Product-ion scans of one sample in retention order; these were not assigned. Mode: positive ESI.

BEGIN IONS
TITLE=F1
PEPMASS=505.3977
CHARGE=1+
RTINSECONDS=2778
351.385 7
431.386 6
433.265 5
439.903 4
449.346 8
469.672 13
487.528 100
488.417 8
END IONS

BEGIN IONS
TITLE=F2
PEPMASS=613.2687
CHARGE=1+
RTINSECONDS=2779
239.164 36
339.941 17
594.708 8
596.124 100
END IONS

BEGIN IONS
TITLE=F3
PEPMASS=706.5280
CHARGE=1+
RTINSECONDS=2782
184.073 100
185.077 24
186.077 11
END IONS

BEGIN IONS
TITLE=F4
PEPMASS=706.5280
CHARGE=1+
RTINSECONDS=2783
184.049 100
185.050 26
186.035 12
688.655 5
END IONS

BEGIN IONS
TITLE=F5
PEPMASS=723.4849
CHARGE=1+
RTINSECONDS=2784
146.981 12
184.073 18
540.474 100
664.466 38
END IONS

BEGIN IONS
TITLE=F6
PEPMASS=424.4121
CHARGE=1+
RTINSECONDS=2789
125.063 5
154.127 11
270.271 12
298.370 6
312.377 8
326.393 30
340.408 5
365.688 4
368.280 15
369.208 26
388.437 9
389.409 4
396.412 18
406.441 100
407.424 86
424.406 67
END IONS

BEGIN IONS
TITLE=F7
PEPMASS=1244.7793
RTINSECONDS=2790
283.354 42
283.996 12
413.333 18
463.276 11
480.188 13
698.742 25
699.669 26
704.533 73
712.703 19
749.568 27
791.550 35
878.679 43
949.259 17
953.792 100
967.799 18
1004.949 33
1056.472 12
1078.782 28
1087.154 23
1100.678 43
1118.937 56
1122.526 18
1170.896 16
1173.972 17
1181.780 20
1209.045 27
1227.271 59
1228.024 37
END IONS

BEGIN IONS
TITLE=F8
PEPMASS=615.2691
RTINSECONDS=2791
241.276 6
341.332 8
342.129 9
559.409 5
597.417 26
598.267 100
607.255 6
END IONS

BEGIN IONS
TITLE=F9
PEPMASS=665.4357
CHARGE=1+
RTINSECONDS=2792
133.086 5
146.981 14
149.059 9
184.072 10
207.138 10
227.201 11
283.261 8
347.258 16
439.201 5
459.254 5
479.230 15
495.264 26
497.240 36
535.295 44
540.475 19
541.477 56
551.328 29
552.278 6
552.358 5
553.299 41
591.359 76
607.390 14
609.362 16
647.420 100
END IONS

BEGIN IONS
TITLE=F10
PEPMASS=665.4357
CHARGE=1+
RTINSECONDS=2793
541.500 7
591.373 13
607.422 4
609.369 41
647.470 100
END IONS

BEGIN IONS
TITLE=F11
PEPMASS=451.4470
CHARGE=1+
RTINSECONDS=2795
99.074 14
109.054 8
111.092 6
123.094 12
137.117 7
140.133 11
151.126 17
155.157 7
165.114 7
179.171 5
193.200 12
207.207 4
293.287 5
309.273 5
378.401 5
391.376 5
393.439 4
395.339 5
415.386 17
433.448 100
434.348 5
END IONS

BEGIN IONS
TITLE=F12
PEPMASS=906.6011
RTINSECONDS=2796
283.070 22
574.732 5
607.627 8
625.588 11
647.636 100
650.584 5
709.768 4
721.725 7
746.445 7
748.191 5
801.567 5
818.626 5
820.362 5
830.910 6
842.856 7
848.722 13
888.110 6
888.771 31
889.524 25
END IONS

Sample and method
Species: Homo sapiens
Mass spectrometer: LTQ Orbitrap Velos
Sample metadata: treatment: mock infection; time: 0 h; material: primary human microvascular endothelial cells; method: lipidomics, positive mode, HSS T3 column, LTQ Orbitrap Velos; extract: MPLEx chloroform phase (lipids)
Project: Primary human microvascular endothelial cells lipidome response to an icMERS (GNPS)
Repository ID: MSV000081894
